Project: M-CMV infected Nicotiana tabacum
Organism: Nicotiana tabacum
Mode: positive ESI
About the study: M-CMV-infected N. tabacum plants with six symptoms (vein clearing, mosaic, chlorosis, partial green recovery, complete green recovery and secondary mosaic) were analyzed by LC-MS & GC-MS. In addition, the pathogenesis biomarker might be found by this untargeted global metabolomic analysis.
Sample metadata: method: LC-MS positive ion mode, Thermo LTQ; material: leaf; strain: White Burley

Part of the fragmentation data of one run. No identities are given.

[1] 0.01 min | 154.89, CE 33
155.03 (69), 137.95 (82), 136.82 (999), 135.82 (480), 127.07 (45), 122.90 (43), 109.97 (92), 108.92 (151), 107.96 (43), 94.99 (53)

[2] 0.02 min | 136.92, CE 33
118.94 (999)

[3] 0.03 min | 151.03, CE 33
150.93 (224), 132.92 (999), 132.11 (301), 123.98 (63), 123.02 (533), 121.92 (64)

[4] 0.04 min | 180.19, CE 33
162.97 (689), 161.98 (153), 160.96 (81), 147.00 (77), 135.04 (196), 133.95 (999), 132.98 (844), 132.02 (71)

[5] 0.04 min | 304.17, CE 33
286.87 (999), 199.05 (192)

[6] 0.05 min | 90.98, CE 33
90.93 (999), 72.95 (187), 61.96 (9)

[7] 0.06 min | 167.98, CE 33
168.03 (46), 151.13 (533), 149.99 (999), 149.00 (430), 140.12 (225), 139.07 (126), 134.90 (73), 131.96 (50), 122.90 (69), 122.01 (255), 120.93 (540)

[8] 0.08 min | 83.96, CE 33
83.84 (999), 82.98 (43)

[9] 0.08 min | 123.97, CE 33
123.88 (779), 106.93 (999), 106.27 (87), 94.94 (53), 78.81 (48), 67.82 (89)

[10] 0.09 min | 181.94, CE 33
164.97 (42), 163.87 (254), 163.00 (68), 135.96 (53), 135.01 (414), 134.00 (999), 132.92 (456)

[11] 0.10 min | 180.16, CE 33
163.05 (897), 162.16 (215), 161.05 (98), 151.04 (57), 134.92 (250), 134.01 (999), 132.94 (831), 131.92 (100)

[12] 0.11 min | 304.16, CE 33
286.89 (999), 286.29 (132), 199.01 (185)

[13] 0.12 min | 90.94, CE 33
90.86 (999), 72.89 (148), 72.26 (23), 61.76 (20)

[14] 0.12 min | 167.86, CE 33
168.00 (43), 151.06 (383), 149.84 (999), 148.95 (449), 139.91 (154), 139.00 (142), 134.79 (65), 123.10 (56), 122.03 (165), 121.01 (449)

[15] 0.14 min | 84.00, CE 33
83.86 (999), 82.90 (41)

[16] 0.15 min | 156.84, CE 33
157.06 (98), 139.98 (64), 138.99 (999), 138.11 (276), 129.02 (90), 127.97 (61), 124.89 (80), 120.86 (112), 114.08 (60), 111.15 (98), 96.87 (55), 83.86 (53), 82.90 (49)

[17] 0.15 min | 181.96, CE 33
165.04 (47), 164.01 (263), 163.31 (132), 162.00 (41), 136.04 (46), 135.05 (432), 134.03 (999), 133.03 (556)

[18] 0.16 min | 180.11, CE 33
162.96 (839), 161.92 (194), 160.89 (102), 151.02 (53), 134.94 (232), 134.00 (999), 132.95 (816), 131.91 (117)

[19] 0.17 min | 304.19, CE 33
286.83 (999), 199.16 (129)

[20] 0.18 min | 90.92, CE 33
90.89 (999), 74.95 (10), 73.00 (200), 61.79 (23)

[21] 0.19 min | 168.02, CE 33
167.96 (53), 151.02 (399), 149.94 (999), 148.99 (258), 140.07 (116), 139.09 (68), 123.09 (50), 122.08 (126), 121.03 (258)

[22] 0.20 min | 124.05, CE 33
123.94 (705), 106.88 (999), 67.92 (88)

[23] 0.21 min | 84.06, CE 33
83.81 (999), 82.83 (37)

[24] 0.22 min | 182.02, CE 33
165.02 (46), 163.86 (265), 163.17 (97), 136.05 (56), 134.94 (438), 134.00 (999), 132.99 (449)

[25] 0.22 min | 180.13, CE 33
163.02 (988), 161.90 (163), 160.95 (115), 150.96 (59), 135.15 (193), 134.00 (999), 133.03 (738), 132.12 (87)

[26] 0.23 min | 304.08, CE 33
286.92 (999), 286.25 (141), 199.20 (181)

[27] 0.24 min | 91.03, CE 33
90.94 (999), 72.83 (229), 61.97 (17)

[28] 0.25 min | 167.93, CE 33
151.11 (321), 149.95 (999), 148.98 (295), 140.02 (164), 139.03 (105), 134.98 (59), 122.94 (53), 121.91 (161), 120.98 (357)

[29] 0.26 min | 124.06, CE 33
123.89 (599), 106.96 (999), 106.10 (47), 67.89 (68)

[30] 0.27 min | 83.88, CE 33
83.81 (999), 83.09 (61)
